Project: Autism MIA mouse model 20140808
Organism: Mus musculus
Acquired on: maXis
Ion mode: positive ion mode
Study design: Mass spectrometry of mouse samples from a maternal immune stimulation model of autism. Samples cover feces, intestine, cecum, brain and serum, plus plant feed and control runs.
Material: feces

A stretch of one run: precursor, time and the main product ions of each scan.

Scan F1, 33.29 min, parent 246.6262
[110.105,710]
[118.920,723]
[136.938,683]
[154.940,907]
[172.947,592]
[173.145,539]
[178.051,644]
[185.122,644]
[187.126,513]
[197.983,605]
[203.130,999]
[204.141,605]
[205.065,539]
[205.093,565]
[207.049,539]
[212.134,762]
[216.104,565]
[221.143,670]
[234.135,605]
[237.141,592]
[239.148,683]
[245.104,500]

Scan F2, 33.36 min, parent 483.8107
[124.042,350]
[140.076,375]
[154.941,496]
[187.031,363]
[200.017,388]
[228.979,630]
[231.139,369]
[313.279,452]
[353.698,344]
[384.980,350]
[394.251,350]
[402.238,350]
[449.196,598]
[455.239,382]
[455.761,356]
[460.292,363]
[460.766,388]
[465.838,356]
[467.306,388]
[474.821,375]
[481.330,999]
[483.809,808]

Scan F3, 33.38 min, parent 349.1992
[110.073,136]
[127.921,134]
[139.035,111]
[145.105,182]
[149.101,103]
[170.110,169]
[185.095,136]
[195.957,141]
[200.977,131]
[209.076,116]
[232.886,119]
[243.088,124]
[250.192,126]
[256.156,131]
[258.149,108]
[263.244,103]
[278.210,103]
[319.156,131]
[327.130,106]
[331.250,124]
[347.228,240]
[349.198,999]

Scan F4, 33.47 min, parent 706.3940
[162.941,109]
[184.072,163]
[229.123,113]
[256.137,115]
[280.230,107]
[321.209,113]
[354.187,139]
[363.275,117]
[367.273,109]
[416.240,105]
[422.817,117]
[466.752,109]
[469.669,117]
[479.263,109]
[491.269,111]
[495.854,107]
[543.431,111]
[547.248,109]
[590.372,117]
[703.572,115]
[704.574,115]
[706.388,999]

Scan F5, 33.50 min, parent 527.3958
[85.925,441]
[116.906,362]
[161.124,362]
[165.126,582]
[212.132,435]
[229.142,362]
[269.190,398]
[341.300,454]
[341.346,380]
[384.359,472]
[403.219,490]
[465.330,392]
[491.374,490]
[492.242,362]
[492.373,398]
[496.342,533]
[504.831,784]
[505.327,999]
[509.388,839]
[513.859,374]
[525.290,582]
[525.330,411]

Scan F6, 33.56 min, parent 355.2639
[65.902,262]
[109.105,238]
[136.117,257]
[143.085,301]
[159.995,247]
[161.015,238]
[167.110,252]
[209.234,252]
[221.158,242]
[227.045,247]
[235.076,271]
[245.247,257]
[249.183,262]
[259.165,257]
[274.139,257]
[288.914,238]
[293.250,252]
[310.757,271]
[323.250,422]
[344.196,271]
[353.269,999]
[355.262,335]

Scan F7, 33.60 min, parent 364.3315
[119.099,180]
[126.064,302]
[130.071,180]
[139.080,188]
[158.112,196]
[161.134,266]
[197.980,294]
[203.025,192]
[220.118,204]
[266.275,208]
[291.747,212]
[307.131,212]
[325.367,180]
[329.220,196]
[329.703,231]
[347.243,251]
[348.210,286]
[348.267,188]
[361.682,501]
[362.116,212]
[362.682,184]
[364.329,999]

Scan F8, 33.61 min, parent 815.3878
[135.821,335]
[147.116,312]
[184.072,999]
[200.999,352]
[359.028,508]
[359.080,329]
[361.031,347]
[377.029,953]
[391.259,416]
[455.234,329]
[461.346,554]
[479.307,381]
[520.411,300]
[560.228,352]
[586.268,306]
[599.909,347]
[640.555,318]
[673.032,370]
[708.500,300]
[811.529,399]
[812.551,312]
[813.691,375]

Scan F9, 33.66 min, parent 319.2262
[103.064,340]
[121.101,340]
[142.057,326]
[161.096,333]
[170.069,333]
[190.163,353]
[198.033,326]
[198.092,421]
[203.125,326]
[213.109,340]
[233.144,462]
[239.244,380]
[242.165,401]
[255.148,353]
[265.157,380]
[266.168,442]
[270.052,340]
[283.187,333]
[303.163,333]
[306.200,340]
[316.695,387]
[319.225,999]

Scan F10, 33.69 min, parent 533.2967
[106.070,746]
[115.039,638]
[128.146,722]
[163.051,590]
[178.041,614]
[193.034,566]
[194.122,662]
[195.101,638]
[198.140,577]
[215.018,590]
[231.184,626]
[242.199,566]
[256.169,638]
[270.043,686]
[291.242,590]
[323.162,638]
[369.158,662]
[399.213,662]
[465.783,650]
[486.215,854]
[495.344,818]
[531.281,999]

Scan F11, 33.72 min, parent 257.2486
[95.098,275]
[97.064,257]
[103.077,257]
[109.103,257]
[113.071,251]
[125.076,362]
[136.926,245]
[158.072,240]
[176.069,286]
[192.126,327]
[209.088,292]
[213.882,228]
[216.078,315]
[219.222,257]
[224.146,234]
[233.208,327]
[234.135,292]
[238.221,240]
[240.238,245]
[242.153,263]
[253.952,263]
[257.248,999]

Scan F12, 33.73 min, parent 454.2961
[147.085,227]
[149.132,222]
[149.154,227]
[163.157,218]
[175.153,319]
[178.158,257]
[207.025,262]
[219.166,231]
[247.166,236]
[285.031,244]
[313.276,999]
[347.320,244]
[371.323,227]
[393.336,323]
[409.239,227]
[410.285,222]
[434.332,323]
[435.320,222]
[436.274,262]
[437.835,236]
[439.859,231]
[454.295,345]

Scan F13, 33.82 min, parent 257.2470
[93.055,365]
[105.064,343]
[110.105,291]
[125.090,336]
[131.109,373]
[133.052,328]
[134.049,343]
[135.129,365]
[165.065,388]
[191.999,343]
[195.183,440]
[197.032,343]
[209.116,418]
[217.128,343]
[219.201,313]
[227.090,365]
[231.129,365]
[235.103,306]
[237.144,336]
[237.251,313]
[238.153,298]
[257.246,999]

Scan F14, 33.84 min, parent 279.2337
[98.974,729]
[125.094,646]
[136.930,823]
[172.954,835]
[177.163,564]
[180.952,670]
[187.042,576]
[201.778,705]
[212.141,635]
[215.201,623]
[216.177,599]
[219.177,893]
[221.883,588]
[235.088,999]
[238.156,611]
[240.106,599]
[246.156,588]
[250.135,576]
[257.232,646]
[260.319,599]
[263.165,717]
[268.717,623]

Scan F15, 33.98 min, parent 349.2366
[98.060,428]
[123.044,820]
[125.070,428]
[139.052,446]
[177.010,410]
[178.117,642]
[182.972,490]
[190.048,437]
[216.218,392]
[239.228,392]
[250.155,419]
[251.077,446]
[257.166,392]
[269.246,401]
[271.253,401]
[286.823,490]
[333.245,999]
[334.217,401]
[334.240,410]
[339.216,392]
[347.185,410]
[347.216,731]

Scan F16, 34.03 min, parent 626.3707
[115.077,281]
[180.177,281]
[186.162,359]
[249.102,287]
[273.185,292]
[286.062,999]
[288.067,392]
[292.300,392]
[306.228,320]
[406.941,276]
[453.297,281]
[477.775,281]
[489.362,326]
[531.254,502]
[534.421,292]
[585.291,342]
[587.315,287]
[599.383,453]
[623.839,281]
[624.293,320]
[624.384,646]
[626.363,430]

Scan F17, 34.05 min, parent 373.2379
[108.092,365]
[131.098,379]
[133.118,416]
[137.042,365]
[145.078,350]
[145.102,379]
[161.026,481]
[167.105,350]
[184.076,372]
[217.154,401]
[219.166,343]
[235.164,999]
[235.189,328]
[245.235,328]
[258.059,328]
[265.254,379]
[275.200,379]
[320.176,343]
[343.264,423]
[371.250,335]
[371.278,532]
[373.234,868]

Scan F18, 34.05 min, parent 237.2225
[128.992,144]
[139.115,123]
[150.983,135]
[162.067,168]
[171.006,135]
[176.090,141]
[179.966,126]
[183.066,165]
[186.094,153]
[190.104,135]
[194.127,153]
[195.100,135]
[198.109,165]
[199.061,120]
[203.025,141]
[204.110,147]
[212.063,144]
[213.113,329]
[217.140,126]
[222.117,999]
[225.034,144]
[235.130,212]

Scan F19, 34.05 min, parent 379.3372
[131.080,448]
[144.091,388]
[149.130,405]
[159.001,439]
[161.129,456]
[182.964,388]
[183.114,491]
[184.076,396]
[191.185,474]
[197.019,482]
[211.149,491]
[231.190,431]
[246.239,405]
[253.200,413]
[255.215,405]
[317.230,388]
[360.265,405]
[363.662,388]
[376.746,482]
[377.262,999]
[377.342,465]
[379.335,594]

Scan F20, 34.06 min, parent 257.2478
[101.050,300]
[108.084,261]
[112.087,272]
[121.103,261]
[132.990,261]
[135.116,261]
[139.108,266]
[153.161,266]
[167.051,272]
[204.104,344]
[212.912,294]
[213.115,289]
[218.143,350]
[219.210,294]
[222.120,300]
[225.048,278]
[225.129,305]
[231.120,289]
[235.933,294]
[237.224,999]
[255.081,272]
[257.248,455]

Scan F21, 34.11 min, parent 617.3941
[158.079,485]
[165.034,515]
[165.118,485]
[184.079,495]
[198.019,495]
[202.117,505]
[235.094,475]
[240.059,663]
[255.119,505]
[277.089,891]
[315.193,485]
[362.180,475]
[408.137,505]
[439.263,762]
[456.788,564]
[483.827,475]
[561.196,811]
[561.212,999]
[580.434,485]
[614.375,683]
[614.408,643]
[615.359,752]

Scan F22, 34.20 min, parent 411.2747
[93.072,149]
[105.070,164]
[136.928,144]
[159.121,138]
[170.124,220]
[189.850,138]
[191.102,141]
[216.767,182]
[238.174,135]
[241.188,144]
[271.208,149]
[313.270,144]
[314.275,135]
[351.199,138]
[351.251,144]
[355.172,152]
[367.207,182]
[377.227,141]
[393.239,135]
[402.660,164]
[409.265,176]
[411.270,999]

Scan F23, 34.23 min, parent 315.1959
[123.090,353]
[137.108,353]
[173.059,408]
[174.151,380]
[184.049,374]
[192.057,340]
[248.127,353]
[255.151,428]
[256.150,340]
[264.174,374]
[271.155,374]
[273.143,367]
[274.192,367]
[277.219,999]
[283.181,360]
[290.163,353]
[294.692,795]
[295.227,720]
[296.679,408]
[299.261,347]
[303.696,557]
[315.192,951]

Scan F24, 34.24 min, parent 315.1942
[127.037,197]
[157.099,182]
[160.958,156]
[165.060,175]
[170.074,171]
[186.086,171]
[223.096,171]
[227.177,171]
[229.109,167]
[233.132,189]
[254.161,200]
[257.077,186]
[257.249,167]
[261.154,167]
[277.215,843]
[289.175,208]
[295.189,197]
[298.167,171]
[303.693,260]
[306.684,215]
[312.175,189]
[315.193,999]

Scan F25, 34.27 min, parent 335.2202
[98.974,98]
[107.082,107]
[109.101,102]
[118.921,109]
[133.989,109]
[137.062,102]
[138.962,105]
[154.940,98]
[157.041,102]
[204.101,102]
[220.957,124]
[226.076,105]
[252.967,118]
[305.793,105]
[307.150,102]
[315.202,170]
[317.259,111]
[318.200,100]
[322.661,109]
[332.696,129]
[333.202,999]
[333.334,105]

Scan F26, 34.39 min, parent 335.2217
[104.064,133]
[140.818,120]
[147.135,133]
[150.083,130]
[170.066,114]
[171.097,143]
[173.124,125]
[177.078,125]
[205.164,125]
[244.081,133]
[245.036,117]
[255.799,122]
[258.219,109]
[277.156,125]
[279.256,112]
[291.200,112]
[302.685,190]
[315.232,140]
[318.187,133]
[332.289,109]
[333.205,448]
[335.220,999]

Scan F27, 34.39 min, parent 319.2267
[104.113,158]
[130.069,158]
[201.967,152]
[216.101,146]
[217.251,152]
[254.155,187]
[283.157,161]
[286.170,166]
[288.914,146]
[294.163,193]
[295.165,253]
[296.175,155]
[303.703,166]
[304.192,164]
[307.698,175]
[308.225,146]
[315.691,158]
[317.150,155]
[317.180,166]
[317.214,170]
[317.248,196]
[319.224,999]

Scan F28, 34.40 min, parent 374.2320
[105.070,470]
[121.099,453]
[141.106,420]
[206.040,428]
[210.802,487]
[234.162,462]
[235.134,453]
[243.227,420]
[317.166,403]
[327.278,403]
[329.255,395]
[335.185,554]
[353.406,403]
[355.190,663]
[355.262,588]
[357.191,411]
[357.279,579]
[358.007,403]
[362.691,428]
[363.680,386]
[372.222,479]
[374.231,999]

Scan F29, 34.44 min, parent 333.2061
[125.063,212]
[141.040,187]
[156.073,198]
[180.068,168]
[199.126,187]
[199.163,201]
[234.190,157]
[240.145,212]
[240.269,157]
[241.040,157]
[243.155,161]
[255.176,230]
[277.243,212]
[279.143,176]
[281.216,183]
[281.904,157]
[286.015,161]
[316.985,179]
[321.686,183]
[322.211,220]
[331.187,168]
[333.205,999]

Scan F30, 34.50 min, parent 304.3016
[107.086,802]
[120.987,868]
[134.063,835]
[137.024,704]
[147.073,737]
[147.119,655]
[154.075,753]
[162.143,671]
[163.040,704]
[184.992,655]
[212.236,868]
[215.102,753]
[218.072,671]
[241.131,868]
[246.129,999]
[277.140,868]
[280.051,819]
[288.158,966]
[290.679,769]
[291.166,704]
[292.161,737]
[297.165,933]

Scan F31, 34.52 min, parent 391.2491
[77.898,314]
[124.033,396]
[139.049,371]
[141.097,383]
[155.009,320]
[192.115,302]
[203.179,314]
[209.106,333]
[217.125,276]
[219.125,289]
[252.196,270]
[259.018,358]
[286.143,346]
[296.802,283]
[319.106,364]
[325.202,270]
[342.148,295]
[354.307,283]
[371.295,654]
[389.193,339]
[389.264,289]
[391.245,999]

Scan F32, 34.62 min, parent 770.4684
[266.291,364]
[275.105,378]
[331.191,735]
[338.162,364]
[376.668,421]
[403.355,442]
[438.313,999]
[441.224,542]
[445.375,835]
[446.367,542]
[447.386,371]
[601.795,400]
[605.404,392]
[632.693,378]
[644.865,364]
[752.441,478]
[767.423,457]
[767.463,414]
[767.563,385]
[768.413,385]
[768.606,421]
[770.458,642]

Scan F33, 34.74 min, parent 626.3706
[117.074,254]
[117.151,232]
[152.078,232]
[177.116,219]
[205.082,272]
[217.081,232]
[273.122,263]
[280.081,228]
[286.068,355]
[287.061,250]
[293.223,237]
[310.302,333]
[424.921,223]
[439.309,289]
[480.321,241]
[521.378,232]
[547.406,245]
[608.462,254]
[623.836,228]
[624.323,421]
[624.512,408]
[626.364,999]

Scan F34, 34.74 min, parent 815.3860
[109.101,384]
[135.121,307]
[153.077,291]
[159.111,274]
[176.067,280]
[184.073,527]
[185.081,318]
[201.134,285]
[207.169,274]
[377.030,615]
[379.080,434]
[393.276,296]
[438.343,329]
[501.311,291]
[515.352,291]
[550.337,285]
[639.413,313]
[655.451,346]
[704.468,296]
[799.533,296]
[813.645,291]
[815.384,999]

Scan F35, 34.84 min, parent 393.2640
[95.084,228]
[98.984,205]
[114.058,224]
[119.081,210]
[150.027,201]
[151.081,246]
[184.068,269]
[218.131,233]
[230.151,205]
[246.142,192]
[264.138,214]
[267.080,233]
[290.082,210]
[295.224,397]
[296.230,196]
[313.212,205]
[333.241,210]
[348.314,201]
[375.211,196]
[387.246,219]
[391.236,383]
[393.259,999]

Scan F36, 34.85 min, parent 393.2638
[98.988,320]
[107.080,287]
[155.084,254]
[171.068,265]
[177.126,276]
[185.081,342]
[210.967,248]
[215.067,337]
[231.184,254]
[264.271,270]
[270.235,298]
[272.880,260]
[285.199,281]
[295.223,795]
[311.192,292]
[357.158,254]
[363.214,260]
[375.226,331]
[390.245,292]
[391.243,403]
[391.348,254]
[393.263,999]

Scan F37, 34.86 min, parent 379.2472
[121.099,212]
[177.126,192]
[184.119,172]
[204.138,216]
[236.230,180]
[238.147,244]
[241.114,168]
[251.108,180]
[281.237,176]
[297.134,248]
[303.132,196]
[303.686,220]
[328.048,184]
[331.116,200]
[336.249,200]
[350.243,252]
[351.107,192]
[369.184,172]
[370.726,248]
[377.301,252]
[377.390,204]
[379.244,999]

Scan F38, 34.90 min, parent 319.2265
[107.088,122]
[117.072,145]
[125.050,129]
[143.068,116]
[158.072,132]
[167.033,137]
[173.095,142]
[185.983,142]
[198.067,135]
[203.073,116]
[239.766,142]
[241.194,116]
[257.143,163]
[266.048,135]
[291.184,189]
[293.097,111]
[294.190,114]
[299.101,116]
[300.186,122]
[306.193,124]
[317.210,310]
[319.226,999]

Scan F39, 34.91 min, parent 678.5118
[109.103,278]
[123.116,340]
[124.069,273]
[191.185,283]
[303.312,288]
[353.208,278]
[357.285,391]
[358.282,443]
[449.765,278]
[455.306,330]
[460.813,366]
[461.278,268]
[518.602,263]
[537.492,999]
[539.258,335]
[539.495,335]
[543.412,324]
[608.300,263]
[609.379,345]
[615.318,278]
[640.288,263]
[676.521,335]

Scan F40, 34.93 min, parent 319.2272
[107.086,670]
[122.031,552]
[130.001,579]
[161.051,736]
[163.137,500]
[173.134,631]
[177.160,618]
[184.046,631]
[195.064,618]
[200.194,776]
[217.037,736]
[218.137,579]
[232.146,855]
[245.079,618]
[266.184,513]
[283.201,605]
[293.679,500]
[299.136,526]
[303.173,473]
[303.281,487]
[317.207,999]
[317.314,565]

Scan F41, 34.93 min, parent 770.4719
[207.140,481]
[238.773,386]
[274.102,590]
[290.292,394]
[325.887,386]
[327.104,459]
[352.255,729]
[417.368,408]
[423.406,408]
[443.378,408]
[562.862,401]
[604.945,394]
[623.409,999]
[624.422,445]
[677.428,576]
[700.062,423]
[753.436,481]
[753.472,401]
[759.421,445]
[767.410,875]
[768.426,430]
[768.507,408]

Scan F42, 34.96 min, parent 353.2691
[107.084,250]
[109.095,235]
[124.067,250]
[130.073,235]
[184.072,235]
[187.140,275]
[189.145,265]
[192.077,245]
[226.070,250]
[231.157,250]
[263.228,255]
[279.226,240]
[307.011,245]
[309.738,245]
[311.192,230]
[313.282,380]
[315.228,250]
[329.187,260]
[331.298,410]
[332.303,250]
[351.246,999]
[353.267,939]

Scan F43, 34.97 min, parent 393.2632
[93.065,89]
[123.116,89]
[149.020,93]
[154.053,116]
[161.106,87]
[161.129,99]
[162.069,110]
[184.071,89]
[189.172,108]
[237.114,95]
[249.036,106]
[253.186,95]
[269.216,100]
[283.060,108]
[290.851,106]
[292.240,95]
[316.239,95]
[371.264,170]
[372.761,100]
[391.070,85]
[391.237,89]
[393.260,999]

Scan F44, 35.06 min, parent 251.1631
[128.054,169]
[144.064,169]
[146.849,141]
[157.078,718]
[176.067,450]
[189.169,450]
[201.163,492]
[214.167,704]
[217.107,535]
[223.126,577]
[241.040,563]
[249.190,999]

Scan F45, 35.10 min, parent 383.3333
[105.902,243]
[110.105,290]
[126.093,285]
[138.988,259]
[145.099,264]
[157.096,238]
[159.113,238]
[168.098,300]
[187.145,243]
[201.163,471]
[229.057,233]
[253.195,316]
[322.197,305]
[340.763,280]
[341.196,243]
[347.223,233]
[348.957,243]
[359.993,243]
[363.256,280]
[365.229,316]
[367.208,305]
[383.329,999]

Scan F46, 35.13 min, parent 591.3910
[123.118,170]
[159.053,239]
[164.006,174]
[187.072,188]
[202.123,174]
[217.064,170]
[217.190,201]
[289.259,218]
[326.268,205]
[332.210,184]
[396.314,191]
[426.312,201]
[430.110,184]
[460.783,201]
[515.302,205]
[516.291,177]
[540.836,201]
[578.370,198]
[588.429,218]
[589.361,201]
[589.401,297]
[591.386,999]

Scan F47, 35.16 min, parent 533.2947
[109.072,476]
[158.104,486]
[159.121,504]
[173.074,586]
[215.158,513]
[267.227,467]
[280.283,476]
[290.217,467]
[339.296,706]
[359.212,458]
[369.215,495]
[399.332,486]
[457.302,476]
[469.156,476]
[472.345,449]
[487.723,476]
[496.394,458]
[500.287,495]
[515.410,449]
[517.311,550]
[531.362,999]
[533.293,953]

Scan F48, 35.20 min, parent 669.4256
[116.069,214]
[117.091,188]
[120.062,192]
[162.138,199]
[171.185,203]
[191.185,192]
[228.976,195]
[261.151,199]
[303.246,203]
[320.308,188]
[325.205,195]
[339.091,237]
[368.310,199]
[395.339,192]
[462.723,237]
[534.503,188]
[599.358,192]
[648.414,248]
[665.046,210]
[665.420,188]
[666.556,199]
[669.422,999]

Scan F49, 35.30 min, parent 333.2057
[109.095,693]
[121.101,653]
[131.080,533]
[137.870,506]
[151.108,772]
[151.147,772]
[169.121,693]
[196.107,679]
[213.188,493]
[216.092,999]
[221.054,519]
[232.240,573]
[245.222,573]
[246.235,519]
[248.296,679]
[261.209,799]
[278.154,573]
[295.262,599]
[307.185,893]
[311.143,559]
[312.161,772]
[331.181,693]

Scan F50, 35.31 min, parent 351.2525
[98.976,114]
[107.084,134]
[111.984,116]
[120.090,134]
[126.112,126]
[144.848,131]
[158.995,124]
[163.065,114]
[163.111,134]
[184.074,116]
[188.118,141]
[198.142,114]
[248.029,116]
[261.219,126]
[263.269,116]
[280.273,114]
[294.122,146]
[299.036,136]
[331.292,200]
[349.233,289]
[349.277,198]
[351.249,999]

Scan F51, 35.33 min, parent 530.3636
[111.115,858]
[131.091,675]
[156.031,760]
[159.118,914]
[191.149,704]
[195.011,816]
[204.083,704]
[218.160,802]
[222.781,717]
[229.105,760]
[391.231,731]
[397.335,689]
[442.294,689]
[447.360,760]
[471.278,816]
[473.802,746]
[510.497,746]
[519.816,717]
[526.835,704]
[527.427,999]
[528.335,872]
[528.520,746]

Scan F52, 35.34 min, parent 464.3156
[95.062,334]
[122.105,263]
[131.073,242]
[137.058,297]
[138.066,259]
[155.002,217]
[177.057,230]
[268.186,276]
[292.293,297]
[296.289,318]
[310.311,635]
[327.290,543]
[370.247,268]
[419.271,222]
[423.278,397]
[424.269,276]
[425.774,230]
[446.305,376]
[450.286,343]
[462.241,238]
[462.279,347]
[464.311,999]

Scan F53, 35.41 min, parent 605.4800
[141.106,102]
[167.079,120]
[184.006,118]
[184.071,213]
[217.096,104]
[263.176,100]
[272.272,110]
[298.232,110]
[307.227,140]
[308.229,144]
[316.264,100]
[322.236,106]
[330.288,112]
[337.285,118]
[405.242,104]
[490.132,108]
[530.323,112]
[588.503,110]
[591.338,100]
[597.364,106]
[603.492,114]
[605.474,999]

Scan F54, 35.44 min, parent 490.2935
[121.101,154]
[135.122,137]
[137.059,144]
[145.997,201]
[157.083,134]
[176.994,139]
[179.180,132]
[194.999,241]
[268.020,142]
[327.285,271]
[339.289,211]
[417.366,378]
[418.376,166]
[429.233,214]
[432.331,154]
[447.250,405]
[448.252,162]
[476.320,234]
[487.298,166]
[488.303,256]
[488.437,171]
[490.294,999]

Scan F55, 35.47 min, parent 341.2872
[114.845,807]
[161.134,628]
[177.163,461]
[178.120,512]
[185.119,474]
[187.153,487]
[199.190,730]
[201.086,525]
[213.173,884]
[229.183,538]
[237.196,628]
[256.286,512]
[275.190,538]
[293.178,577]
[307.199,500]
[315.698,474]
[323.284,602]
[324.228,807]
[329.750,589]
[339.170,679]
[339.191,512]
[339.247,999]

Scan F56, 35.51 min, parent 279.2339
[83.094,662]
[95.084,583]
[97.068,516]
[109.097,606]
[137.132,999]
[149.025,561]
[150.029,516]
[157.048,494]
[161.139,640]
[164.126,685]
[173.138,505]
[186.911,527]
[194.163,471]
[209.149,460]
[210.170,718]
[219.066,494]
[223.179,471]
[245.222,550]
[252.171,572]
[277.165,494]
[277.178,808]
[277.205,707]

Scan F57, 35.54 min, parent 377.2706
[96.087,266]
[109.116,186]
[121.092,242]
[123.044,238]
[149.061,315]
[149.130,203]
[151.074,999]
[175.113,182]
[184.068,186]
[195.109,207]
[219.136,182]
[257.108,189]
[301.141,193]
[329.248,217]
[341.263,231]
[358.245,260]
[358.741,189]
[359.255,571]
[359.293,252]
[360.260,249]
[375.205,203]
[375.244,354]

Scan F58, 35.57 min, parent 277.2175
[56.077,546]
[105.068,759]
[120.090,599]
[121.103,599]
[137.098,506]
[148.119,506]
[149.022,586]
[151.052,599]
[163.144,506]
[173.993,559]
[174.135,613]
[175.144,533]
[195.128,999]
[195.159,440]
[243.032,519]
[243.091,440]
[257.162,746]
[267.139,533]
[267.165,719]
[269.145,586]
[275.263,706]
[277.216,813]

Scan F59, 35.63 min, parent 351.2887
[49.977,123]
[149.057,116]
[159.113,128]
[163.086,109]
[172.079,123]
[184.074,116]
[203.082,128]
[221.078,118]
[230.247,109]
[246.135,106]
[261.128,123]
[261.212,104]
[270.706,102]
[271.086,102]
[317.272,120]
[331.309,104]
[337.195,201]
[348.737,139]
[349.193,191]
[349.230,333]
[349.281,198]
[351.287,999]

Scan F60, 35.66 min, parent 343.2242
[95.090,670]
[122.061,644]
[131.089,486]
[135.115,512]
[141.068,526]
[157.091,552]
[159.930,578]
[163.078,762]
[165.162,723]
[171.118,526]
[175.126,591]
[223.214,723]
[249.183,565]
[252.888,631]
[255.151,591]
[273.126,500]
[282.281,552]
[284.208,683]
[302.159,631]
[323.259,999]
[336.248,618]
[341.211,946]
